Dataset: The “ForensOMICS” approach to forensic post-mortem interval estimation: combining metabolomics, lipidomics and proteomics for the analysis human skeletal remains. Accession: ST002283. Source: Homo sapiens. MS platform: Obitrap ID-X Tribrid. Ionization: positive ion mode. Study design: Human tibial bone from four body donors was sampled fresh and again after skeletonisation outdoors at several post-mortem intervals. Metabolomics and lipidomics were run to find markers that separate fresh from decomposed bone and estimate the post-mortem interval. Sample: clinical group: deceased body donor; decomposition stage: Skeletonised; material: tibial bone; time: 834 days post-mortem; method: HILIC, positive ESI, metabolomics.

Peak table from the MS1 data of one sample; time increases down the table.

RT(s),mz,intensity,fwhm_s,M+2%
307,514.2256,2.7e5,6,-
308,159.0271,1.1e5,6,-
308,341.1811,8.3e4,6,-
308,279.2307,6.4e4,3,-
308,735.0206,4.7e4,27,-
308,640.7370,4.5e4,26,-
308,185.1389,5.1e4,5,-
308,363.1631,5.0e4,6,-
309,173.4613,1.6e5,4,-
309,267.1441,8.2e4,13,-
309,732.4587,6.9e4,12,-
309,325.1496,6.4e4,9,-
309,192.1124,5.2e4,7,-
309,180.1011,5.1e4,6,-
309,837.0876,4.6e4,14,-
309,611.7197,4.5e4,3,-
311,278.1100,4.5e4,6,-
313,271.1393,2.3e5,7,-
313,734.5216,1.8e5,11,-
313,253.1287,9.5e4,7,-
313,329.1924,5.5e4,6,-
313,222.1230,5.2e4,6,-
313,254.1127,5.2e4,9,-
313,115.0861,4.6e4,30,-
313,174.1231,1.5e5,6,-
313,112.0501,7.2e4,6,-
313,841.5216,6.1e4,24,-
313,309.0950,4.2e4,6,-
315,534.0510,1.3e5,12,-
315,366.1748,4.8e4,5,-
315,414.3208,4.4e4,26,-
316,136.0476,6.6e4,6,-
316,666.1293,4.3e4,10,-
317,173.4610,1.1e5,5,-
317,344.1923,4.7e4,7,-
317,145.0967,2.2e5,14,-
317,494.8107,1.6e5,3,-
317,128.0814,1.3e5,2,-
317,464.6328,5.7e4,5,-
317,151.0861,5.5e4,6,-
317,297.2416,5.1e4,5,-
317,397.1712,4.3e4,8,-
318,491.8748,1.3e5,10,-
318,865.5938,8.6e4,4,-
318,612.7585,8.0e4,4,-
318,226.0792,6.1e4,11,-
318,197.0915,6.0e4,6,-
318,625.7270,4.4e4,10,-
318,214.1180,9.1e4,8,-
321,110.0596,6.5e4,10,-
321,236.1000,4.3e4,7,-
321,121.0642,8.3e4,2,-
322,315.1654,4.7e4,8,-
322,286.1864,9.0e4,6,-
322,298.1389,8.3e4,9,-
322,453.7832,5.9e4,2,-
322,252.0948,5.0e4,7,-
322,295.2259,4.8e4,9,-
322,382.2082,4.5e4,8,-
322,179.0632,4.3e4,13,-
322,331.0011,4.2e4,10,-
325,121.0643,2.3e5,5,-
325,201.1340,1.0e5,6,-
325,563.7358,9.6e4,7,-
325,866.0966,7.9e4,6,-
325,337.1473,7.8e4,8,-
325,323.1318,5.3e4,8,-
325,226.1178,5.2e4,5,-
325,250.9993,5.1e4,9,-
325,492.3759,5.0e4,6,-
325,313.1496,4.7e4,6,-
325,864.0364,4.4e4,9,-
325,611.7210,4.3e4,8,-
325,572.4306,1.6e5,20,-
325,568.4768,6.9e4,3,-
325,496.4198,6.2e4,5,-
325,378.1767,5.2e4,5,-
325,902.6258,4.7e4,5,-
326,437.2351,4.1e4,6,-
328,268.1031,1.9e5,6,-
328,513.3857,3.0e5,7,-
328,173.4608,3.0e5,2,-
328,326.3771,2.8e5,2,-
328,687.4304,2.7e5,5,-
328,608.3836,2.7e5,2,-
328,535.9006,2.5e5,8,-
328,753.4693,2.5e5,2,-
328,577.7425,2.4e5,2,-
328,858.0984,2.4e5,2,-
328,548.7263,2.3e5,2,-
328,792.5610,2.3e5,4,-
328,483.3755,2.1e5,4,-
328,948.7170,2.1e5,12,-
328,563.0671,2.1e5,18,-
328,800.0574,2.1e5,6,-
328,901.6230,2.0e5,2,-
328,728.5863,2.0e5,4,-
328,533.7164,1.8e5,3,-
328,836.5865,1.8e5,2,-
328,880.1106,1.7e5,2,-
328,533.3392,1.7e5,2,-
328,727.0240,1.6e5,2,-
328,832.6332,1.6e5,12,-
328,581.7011,1.6e5,2,-
328,876.6593,1.6e5,3,-
328,920.6856,1.5e5,2,-
328,592.7524,1.5e5,22,-
328,426.2342,1.5e5,7,-
328,554.0574,1.5e5,2,-
328,638.9708,1.5e5,2,-
328,622.1030,1.5e5,2,-
328,788.6074,1.4e5,2,-
328,479.3083,1.4e5,2,-
328,771.0498,1.4e5,2,-
328,905.6939,1.4e5,14,-
328,438.3781,1.3e5,6,-
328,749.0368,1.3e5,5,-
328,778.5452,1.3e5,6,-
328,371.2272,1.3e5,2,-
328,964.7110,1.3e5,2,-
328,156.1125,1.3e5,4,-
328,524.3726,1.3e5,3,-
328,596.5081,1.2e5,15,-
328,508.4559,1.2e5,7,-
328,841.5216,1.2e5,3,-
328,863.5349,1.1e5,4,-
328,489.3133,1.1e5,2,-
328,534.3856,1.1e5,2,-
328,567.6943,1.1e5,2,-
328,710.4475,1.1e5,3,-
328,651.1195,1.1e5,2,-
328,467.3001,1.0e5,2,-
328,616.9580,9.9e4,7,-
328,612.5030,9.7e4,7,-
328,452.3938,9.6e4,2,-
328,993.7461,9.4e4,15,-
328,640.4015,9.2e4,2,-
328,469.8618,9.0e4,3,-
328,286.2229,8.9e4,9,-
328,338.1424,8.8e4,6,-
328,480.4246,8.6e4,2,-
328,550.9195,8.1e4,3,-
328,448.2158,7.7e4,7,-
328,429.2447,7.7e4,5,-
328,614.4811,7.5e4,2,-
328,512.4144,7.5e4,19,-
328,932.1353,7.1e4,4,-
328,626.3962,6.9e4,8,-
328,798.4996,6.8e4,2,-
328,494.3180,6.7e4,2,-
328,600.4664,6.7e4,3,-
328,784.4880,6.5e4,9,-
328,665.7946,6.5e4,6,-
328,305.3022,6.4e4,2,-
328,892.5391,6.4e4,2,-
328,668.9818,6.0e4,7,-
328,673.4949,5.9e4,5,-
328,217.1049,5.8e4,18,-
328,641.5375,5.5e4,13,-
328,301.1497,5.5e4,6,-
328,553.4850,5.4e4,5,-
328,936.5655,5.1e4,10,-
328,779.0472,5.0e4,13,-
328,640.7369,5.0e4,17,-
328,580.9292,4.9e4,10,-
328,483.4072,4.9e4,7,-
328,380.3366,4.8e4,20,-
328,700.4256,4.8e4,4,-
328,695.4818,4.6e4,7,-
328,886.0491,4.4e4,6,-
330,364.1585,2.1e5,6,-
330,342.1765,1.4e5,7,-
330,325.1497,7.5e4,7,-
330,343.1607,6.9e4,6,-
330,365.1428,6.3e4,7,-
330,885.5473,5.0e4,25,-
331,173.4581,1.7e5,5,-
331,592.4181,1.6e5,5,-
331,680.4763,9.7e4,2,-
331,187.1256,9.0e4,2,-
331,534.7200,7.4e4,3,-
331,611.7203,6.8e4,5,-
331,613.0934,6.7e4,5,-
331,299.1342,6.6e4,7,-
331,437.2349,5.0e4,3,-
331,464.6330,4.5e4,10,-
331,727.5246,4.4e4,9,-
333,146.0807,8.0e4,6,-
333,367.1972,7.6e4,9,-
334,173.4612,7.2e4,3,-
334,182.0530,5.0e4,7,-
335,171.1235,1.1e5,6,-
335,110.0708,8.1e4,6,-
336,309.1160,1.3e5,6,-
336,270.1076,8.3e4,5,-
337,269.0616,1.4e5,5,-
337,251.0511,6.3e4,6,-
337,199.0707,4.3e4,11,-
337,194.1169,2.0e5,8,-
337,291.0435,2.0e5,6,-
